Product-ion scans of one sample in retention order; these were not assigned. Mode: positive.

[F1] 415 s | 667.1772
359.020[100]
360.018[43]
355.060[27]
311.284[23]
283.250[22]
225.026[22]
167.033[21]
239.082[21]
284.996[20]
299.051[19]
341.011[19]
149.021[19]
361.017[17]
73.013[14]

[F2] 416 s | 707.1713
707.171[100]
357.059[16]
355.060[12]
356.062[10]
223.046[9]
299.050[9]
361.018[8]
301.050[7]
300.051[7]
225.028[7]
359.020[7]
284.997[6]
358.059[6]
360.018[5]

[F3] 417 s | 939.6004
939.600[100]
937.588[8]
937.654[3]
471.230[2]
415.168[2]
472.236[2]
528.310[1]
732.429[1]
416.172[1]
585.379[1]
219.158[1]
421.165[1]
937.496[1]

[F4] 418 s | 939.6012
939.601[100]
937.585[6]
527.295[1]
528.302[1]
471.231[1]
661.410[1]
416.171[1]
472.244[1]
582.236[1]
638.298[1]
583.357[1]

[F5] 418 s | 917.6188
415.169[100]
527.299[87]
471.234[87]
259.155[42]
581.238[38]
528.300[37]
472.237[27]
563.227[26]
416.172[26]
675.353[21]
731.415[20]
619.289[17]
637.301[14]
582.240[14]

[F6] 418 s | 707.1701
707.170[100]
357.056[17]
356.063[11]
361.020[10]
299.051[10]
301.046[10]
360.019[9]
284.997[9]
225.028[8]
359.023[7]
223.046[7]
355.061[7]
373.090[6]
300.054[6]

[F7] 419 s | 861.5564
415.170[100]
527.297[97]
471.234[92]
528.303[25]
416.170[25]
563.227[23]
675.351[20]
472.237[19]
581.243[17]
163.091[16]
619.290[15]
858.192[14]
859.186[14]
731.415[14]

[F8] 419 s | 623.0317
540.004[100]
623.032[82]
477.985[37]
558.014[34]
393.964[24]
475.990[22]
455.983[20]
413.971[16]
415.967[13]
331.943[13]
351.953[10]
541.005[8]
289.930[7]
457.980[6]

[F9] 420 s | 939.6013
939.601[100]
937.584[11]
661.407[2]
472.244[1]
527.295[1]
582.240[1]
528.295[1]
584.365[1]
936.630[1]
415.173[1]

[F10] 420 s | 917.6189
415.168[100]
527.296[97]
471.232[75]
259.154[64]
528.301[32]
416.171[29]
563.222[28]
581.237[25]
472.238[22]
619.292[21]
260.157[19]
731.417[19]
675.355[16]
732.427[9]

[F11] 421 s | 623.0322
540.004[100]
623.032[75]
477.985[37]
558.016[28]
475.990[24]
393.964[23]
455.984[22]
413.972[15]
415.966[13]
331.943[12]
541.007[10]
351.950[9]
289.931[8]
457.978[6]

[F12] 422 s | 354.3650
354.364[100]
284.281[49]
285.284[10]
88.043[6]
143.062[3]

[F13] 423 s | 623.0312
540.003[100]
623.032[81]
477.985[39]
558.015[34]
475.990[26]
393.962[24]
455.982[20]
413.971[15]
415.966[14]
331.945[13]
351.951[11]
541.007[10]
289.932[9]
353.946[7]

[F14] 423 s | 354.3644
354.364[100]
284.284[32]
285.284[7]

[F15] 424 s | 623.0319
540.004[100]
623.032[85]
477.986[44]
558.013[34]
475.991[29]
393.963[24]
455.983[21]
413.970[19]
415.968[16]
331.943[11]
289.931[9]
351.951[9]
541.006[9]
457.979[9]

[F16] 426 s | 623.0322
540.004[100]
623.032[89]
477.985[43]
558.016[40]
393.963[26]
475.990[25]
455.983[23]
413.972[17]
415.966[17]
331.944[15]
351.952[11]
541.008[10]
457.981[7]
289.932[7]

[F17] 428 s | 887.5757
887.576[100]
725.520[3]
645.346[1]
726.512[1]
388.273[1]

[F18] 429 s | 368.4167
368.417[100]
284.282[10]
285.284[3]
324.320[3]
88.046[3]
366.370[2]

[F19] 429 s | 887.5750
887.575[100]
725.518[2]
726.529[1]
369.256[1]

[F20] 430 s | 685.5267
369.254[100]
299.247[97]
95.055[31]
370.259[30]
97.070[29]
355.238[28]
327.242[25]
313.264[24]
183.044[23]
127.011[23]
311.284[23]
83.053[22]
300.252[21]
108.999[20]

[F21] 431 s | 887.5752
887.574[100]
725.520[3]
726.521[1]
645.344[1]

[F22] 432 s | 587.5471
587.548[100]
585.478[2]
283.255[1]
531.236[1]
585.386[1]

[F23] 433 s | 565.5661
310.300[100]
282.266[84]
283.270[23]
311.303[21]
309.316[18]
327.328[16]
299.294[16]
281.282[12]
328.330[6]
565.566[4]
300.295[4]
312.306[3]

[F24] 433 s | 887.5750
887.574[100]
725.531[2]

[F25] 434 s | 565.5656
310.299[100]
282.267[99]
311.302[28]
299.294[23]
283.271[20]
327.326[19]
281.282[17]
309.317[16]
565.567[7]
328.330[6]
300.299[5]
312.310[3]
284.275[3]

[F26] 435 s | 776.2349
355.061[100]
299.050[57]
359.019[45]
356.062[33]
284.997[30]
223.047[30]
371.093[26]
429.082[24]
357.059[23]
360.021[16]
300.050[16]
281.038[15]
225.026[12]
430.083[12]

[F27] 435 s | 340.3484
340.348[100]
102.061[7]
256.251[5]
135.091[3]
228.216[3]
95.055[3]
88.045[3]
338.269[3]
100.044[2]

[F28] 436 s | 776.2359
355.061[100]
299.051[60]
359.020[49]
223.046[41]
356.061[40]
371.093[29]
284.997[26]
357.059[24]
429.082[22]
225.027[17]
360.020[17]
167.034[13]
372.093[13]
361.017[12]

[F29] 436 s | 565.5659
310.300[100]
282.267[94]
311.303[22]
299.293[21]
283.270[21]
309.316[17]
327.326[15]
281.282[14]
565.562[4]
300.296[4]
328.330[4]
312.308[3]
284.280[3]

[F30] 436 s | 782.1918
782.193[100]
357.060[19]
355.061[12]
356.062[12]
301.049[11]
299.052[10]
358.061[10]
361.017[9]
300.050[8]
223.046[8]
286.994[6]
284.998[6]
359.021[6]
360.021[5]

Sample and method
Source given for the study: Skin microbe isolates
MS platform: impact HD
Extract: SPE HLB, 100% MeOH elution
Setting: human skin isolate
Material: culture extract of skin isolate
Medium: TSB
Study: Human Skin Microbiome Isolates
